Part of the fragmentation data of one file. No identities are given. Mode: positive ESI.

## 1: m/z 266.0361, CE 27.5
tall (over 30%):
261.031
medium (10 to 30%):
219.020 / 177.010 / 243.020
short (up to 10%):
119.019 / 101.009

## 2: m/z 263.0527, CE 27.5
tall (over 30%):
70.024 / 263.051 / 143.018
medium (10 to 30%):
161.029 / 155.018 / 120.845 / 224.866

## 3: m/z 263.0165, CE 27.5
tall (over 30%):
161.030 / 143.019 / 263.016 / 101.009 / 173.030 / 131.019
medium (10 to 30%):
119.019 / 155.019 / 203.040 / 191.040 / 202.174 / 68.988

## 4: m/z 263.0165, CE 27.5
tall (over 30%):
161.030 / 143.019 / 119.019 / 101.009 / 173.029 / 203.041
medium (10 to 30%):
131.019 / 155.019 / 113.008 / 263.016 / 191.040
short (up to 10%):
82.998 / 221.051 / 103.129 / 159.185 / 206.886 / 72.888

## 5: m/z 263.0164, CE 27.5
tall (over 30%):
263.016 / 161.029 / 143.019
medium (10 to 30%):
77.961 / 229.852

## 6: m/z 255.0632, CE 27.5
tall (over 30%):
255.064 / 213.002 / 123.055 / 236.942 / 170.991
medium (10 to 30%):
108.974 / 55.919

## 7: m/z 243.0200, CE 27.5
tall (over 30%):
219.020 / 177.010 / 214.955 / 119.019 / 243.020 / 101.009 / 196.945 / 237.972
medium (10 to 30%):
232.966 / 98.976 / 158.999 / 201.009 / 220.021 / 217.041
short (up to 10%):
116.986 / 70.046 / 225.010 / 134.998

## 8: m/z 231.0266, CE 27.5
tall (over 30%):
69.639 / 69.045 / 69.643
medium (10 to 30%):
191.315 / 226.469 / 154.833 / 105.278 / 63.512

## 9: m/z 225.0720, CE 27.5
tall (over 30%):
119.019 / 177.010 / 219.020 / 101.009
medium (10 to 30%):
142.035 / 137.030 / 179.040 / 161.030 / 158.999 / 217.041
short (up to 10%):
220.021 / 201.009 / 160.045 / 178.010 / 105.034

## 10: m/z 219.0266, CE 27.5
tall (over 30%):
69.818 / 219.027 / 69.822
medium (10 to 30%):
150.691 / 138.865 / 122.693 / 149.846 / 81.237 / 79.670 / 81.128 / 72.273 / 50.683 / 57.139

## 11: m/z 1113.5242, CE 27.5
tall (over 30%):
1113.524
short (up to 10%):
951.473

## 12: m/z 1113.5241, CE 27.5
tall (over 30%):
1113.524

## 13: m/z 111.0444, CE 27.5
tall (over 30%):
111.044 / 55.055 / 83.050
short (up to 10%):
65.039 / 55.019 / 53.040

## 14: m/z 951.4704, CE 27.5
tall (over 30%):
951.470
short (up to 10%):
69.860 / 95.086

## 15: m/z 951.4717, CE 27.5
tall (over 30%):
951.471
short (up to 10%):
95.050 / 353.761 / 401.796 / 843.728 / 123.947 / 93.070 / 109.909

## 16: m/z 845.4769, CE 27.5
tall (over 30%):
845.482
short (up to 10%):
519.294 / 81.071 / 61.029 / 93.071 / 73.029 / 71.053 / 91.055 / 827.497 / 67.055 / 85.029 / 97.029 / 385.185 / 757.448 / 799.464 / 717.416 / 69.034 / 95.086

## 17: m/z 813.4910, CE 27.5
tall (over 30%):
813.493
medium (10 to 30%):
184.074
short (up to 10%):
161.133 / 331.238 / 108.008 / 114.957 / 604.464 / 76.997 / 535.271 / 427.953

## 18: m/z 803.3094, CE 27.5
tall (over 30%):
803.309
medium (10 to 30%):
234.086 / 233.078 / 189.052
short (up to 10%):
247.094 / 575.209 / 593.235 / 203.052 / 219.063 / 419.112 / 167.070 / 185.042 / 445.184 / 216.076 / 165.091 / 202.060 / 561.195 / 151.076

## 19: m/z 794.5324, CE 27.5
tall (over 30%):
184.073 / 86.097
medium (10 to 30%):
125.000
short (up to 10%):
60.082 / 71.074

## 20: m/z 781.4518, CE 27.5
tall (over 30%):
184.073 / 311.091 / 86.097 / 589.389
medium (10 to 30%):
125.000 / 323.092 / 187.039 / 185.077
short (up to 10%):
277.086 / 295.096 / 239.070 / 69.071 / 561.394 / 60.082 / 253.086 / 57.071 / 98.985 / 249.091

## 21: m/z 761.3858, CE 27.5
tall (over 30%):
761.388
short (up to 10%):
184.074 / 81.071 / 95.086 / 67.055 / 93.071 / 69.071 / 338.279 / 483.165 / 755.371 / 79.055 / 71.050 / 126.885 / 185.076 / 91.055 / 107.086 / 120.131 / 246.992

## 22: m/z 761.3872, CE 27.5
tall (over 30%):
761.387
short (up to 10%):
184.074 / 69.906 / 67.055 / 69.902 / 86.097 / 483.160 / 81.071 / 313.762 / 578.407 / 64.954

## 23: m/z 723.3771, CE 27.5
tall (over 30%):
373.183
short (up to 10%):
203.053

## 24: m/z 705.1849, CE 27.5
tall (over 30%):
705.185 / 543.132

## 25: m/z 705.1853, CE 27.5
tall (over 30%):
705.185 / 543.132
short (up to 10%):
212.852 / 214.850 / 508.686 / 570.643 / 226.867 / 174.896 / 543.215 / 250.807

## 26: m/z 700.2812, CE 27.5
tall (over 30%):
383.149
medium (10 to 30%):
443.170
short (up to 10%):
368.126 / 351.123 / 247.097 / 291.101 / 353.102 / 229.086 / 337.107 / 85.029 / 293.081 / 263.107 / 167.070 / 323.128 / 248.083 / 276.078 / 308.104

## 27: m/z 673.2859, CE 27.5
tall (over 30%):
641.260
medium (10 to 30%):
313.155 / 609.232 / 148.075 / 239.081 / 188.108 / 228.139 / 253.134
short (up to 10%):
281.128 / 613.253 / 200.143 / 158.096 / 213.101 / 225.103 / 673.283 / 239.119 / 253.098

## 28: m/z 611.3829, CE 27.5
tall (over 30%):
343.179 / 611.384 / 325.169 / 361.190
medium (10 to 30%):
269.142 / 295.158 / 307.158 / 287.153 / 366.195
short (up to 10%):
56.965 / 313.168 / 384.206 / 277.146 / 281.142 / 348.184

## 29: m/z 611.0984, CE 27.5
tall (over 30%):
268.982
short (up to 10%):
381.078

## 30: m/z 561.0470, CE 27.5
tall (over 30%):
198.985 / 463.070
medium (10 to 30%):
301.017 / 216.996 / 180.975 / 240.996
short (up to 10%):
228.996 / 283.006 / 259.007 / 156.975 / 319.028 / 245.051

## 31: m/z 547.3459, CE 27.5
tall (over 30%):
547.345
short (up to 10%):
367.282 / 81.070 / 93.070 / 67.055 / 119.086 / 69.034 / 105.070 / 85.029 / 95.086 / 167.070 / 107.086 / 109.102 / 133.101 / 223.133 / 79.055 / 95.050 / 529.333

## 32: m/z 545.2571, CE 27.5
tall (over 30%):
545.257
short (up to 10%):
413.212 / 86.097 / 335.095 / 293.161

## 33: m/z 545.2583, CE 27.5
tall (over 30%):
545.257
short (up to 10%):
86.097 / 413.212 / 335.094 / 87.100 / 275.075 / 70.103 / 70.099 / 84.081 / 293.160 / 311.171

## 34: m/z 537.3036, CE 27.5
tall (over 30%):
537.303
short (up to 10%):
67.055 / 95.086 / 107.086 / 185.042 / 301.202

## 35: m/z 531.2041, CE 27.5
tall (over 30%):
531.205
medium (10 to 30%):
469.205
short (up to 10%):
387.162 / 471.184 / 208.097 / 429.174 / 324.128 / 147.044 / 98.976 / 285.096 / 85.029 / 209.100 / 358.082 / 499.191 / 70.066 / 162.092

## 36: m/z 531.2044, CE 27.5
tall (over 30%):
531.205
medium (10 to 30%):
469.205
short (up to 10%):
387.163 / 471.184 / 429.171 / 208.097 / 98.976 / 285.094 / 324.128 / 323.123

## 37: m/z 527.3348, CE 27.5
tall (over 30%):
527.335
short (up to 10%):
67.055 / 93.071 / 109.102 / 81.071 / 121.102 / 55.055 / 95.086 / 107.086 / 119.086 / 81.034 / 105.070 / 79.055 / 133.102 / 147.117 / 509.323 / 145.101 / 69.071

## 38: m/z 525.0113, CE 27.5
tall (over 30%):
401.011 / 258.998 / 277.009 / 525.013 / 98.976 / 116.986 / 283.000 / 383.000
medium (10 to 30%):
301.010 / 359.001 / 134.997
short (up to 10%):
240.988 / 507.003 / 316.989 / 234.999 / 419.024 / 402.014 / 443.024

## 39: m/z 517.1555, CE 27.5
tall (over 30%):
163.039 / 457.102
medium (10 to 30%):
98.976 / 135.044 / 219.018 / 145.029 / 237.028
short (up to 10%):
117.034 / 56.966 / 325.059 / 107.049 / 143.002 / 158.996 / 201.007 / 177.008 / 110.976 / 128.986 / 89.039

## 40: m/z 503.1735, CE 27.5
tall (over 30%):
503.174 / 205.047
short (up to 10%):
185.043 / 107.050 / 219.018 / 179.034 / 98.976 / 411.126 / 163.039 / 299.061 / 95.011 / 113.021 / 110.975 / 167.056 / 237.028

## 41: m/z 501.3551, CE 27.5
tall (over 30%):
501.355
short (up to 10%):
86.097 / 93.070 / 95.086 / 121.102 / 79.055 / 81.071 / 119.086 / 133.102

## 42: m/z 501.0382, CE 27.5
tall (over 30%):
365.106 / 158.922
medium (10 to 30%):
381.079 / 203.053 / 185.042
short (up to 10%):
174.896 / 218.930

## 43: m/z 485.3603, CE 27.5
tall (over 30%):
485.361
short (up to 10%):
69.538

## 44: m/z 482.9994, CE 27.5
tall (over 30%):
316.988 / 440.989 / 458.999 / 298.978 / 274.978 / 256.967
medium (10 to 30%):
232.967 / 301.011 / 283.000 / 416.989
short (up to 10%):
250.978 / 359.000 / 292.988 / 259.000 / 422.978 / 234.998 / 277.009 / 98.976

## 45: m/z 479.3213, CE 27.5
tall (over 30%):
317.065
medium (10 to 30%):
302.042
short (up to 10%):
153.018 / 85.029 / 61.029 / 274.047 / 318.069 / 285.039

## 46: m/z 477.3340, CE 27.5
tall (over 30%):
477.334
short (up to 10%):
81.070 / 95.086 / 67.055

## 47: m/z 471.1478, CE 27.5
tall (over 30%):
471.151
short (up to 10%):
163.039 / 98.976 / 317.084 / 69.952 / 56.966 / 69.956 / 135.044 / 309.094 / 117.034 / 158.996 / 237.027 / 89.039 / 164.042 / 250.241 / 416.989 / 116.986 / 72.918

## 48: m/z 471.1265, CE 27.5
tall (over 30%):
471.127
short (up to 10%):
71.608 / 248.360 / 137.803 / 55.961 / 64.323 / 65.055

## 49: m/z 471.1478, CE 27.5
tall (over 30%):
471.147
short (up to 10%):
317.084 / 98.976 / 143.019 / 161.030 / 169.035 / 339.095 / 56.966 / 145.035 / 163.040 / 195.050 / 219.018 / 357.103 / 85.029 / 116.986 / 131.019 / 173.029 / 177.007

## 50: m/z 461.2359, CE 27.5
tall (over 30%):
461.236
short (up to 10%):
81.071 / 329.193 / 95.086 / 107.086 / 67.055 / 121.102 / 151.076 / 119.086 / 55.055 / 93.071 / 105.070 / 109.102 / 91.055 / 165.092 / 167.071 / 69.071 / 109.065

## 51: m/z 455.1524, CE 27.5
tall (over 30%):
455.153
short (up to 10%):
69.937 / 317.085 / 323.101 / 281.124 / 437.038

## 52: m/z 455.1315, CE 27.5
tall (over 30%):
327.075 / 455.130 / 98.976
medium (10 to 30%):
85.029 / 237.028 / 219.017 / 309.064 / 110.976 / 56.966 / 116.986 / 71.050 / 207.033 / 128.987 / 158.996
short (up to 10%):
129.055 / 143.002 / 177.008 / 161.012

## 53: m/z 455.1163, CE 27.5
tall (over 30%):
455.116
short (up to 10%):
70.517 / 368.810 / 212.853

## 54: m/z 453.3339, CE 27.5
tall (over 30%):
187.037 / 453.334

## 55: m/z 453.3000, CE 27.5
tall (over 30%):
119.086 / 407.294 / 107.086 / 105.070 / 175.148 / 121.101 / 95.086 / 93.070 / 81.071 / 159.117 / 133.101 / 145.101 / 161.133 / 173.133 / 131.086 / 435.285 / 177.164 / 147.117

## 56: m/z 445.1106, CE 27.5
tall (over 30%):
445.108
short (up to 10%):
380.739 / 172.884

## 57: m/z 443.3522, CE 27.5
tall (over 30%):
207.174 / 189.164 / 443.358 / 119.086 / 105.070 / 107.086 / 95.086 / 135.117 / 133.101 / 121.101 / 93.071 / 81.071 / 425.347 / 203.143 / 147.117
medium (10 to 30%):
109.102 / 175.148 / 91.055

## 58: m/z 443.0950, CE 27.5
tall (over 30%):
443.097
medium (10 to 30%):
163.039 / 98.976 / 237.028 / 85.029 / 343.923 / 56.965
short (up to 10%):
81.916

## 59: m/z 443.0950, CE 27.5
tall (over 30%):
443.096 / 69.984
medium (10 to 30%):
272.065
short (up to 10%):
65.020 / 84.042

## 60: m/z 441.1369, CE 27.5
tall (over 30%):
441.137
short (up to 10%):
98.976 / 317.086 / 56.966 / 110.976 / 107.049 / 128.986 / 158.997 / 69.034 / 97.029 / 102.913 / 131.019 / 177.007 / 182.997 / 201.007 / 261.030 / 351.104

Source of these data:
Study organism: Ilex latifolia
Mass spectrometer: Q Exactive
Project: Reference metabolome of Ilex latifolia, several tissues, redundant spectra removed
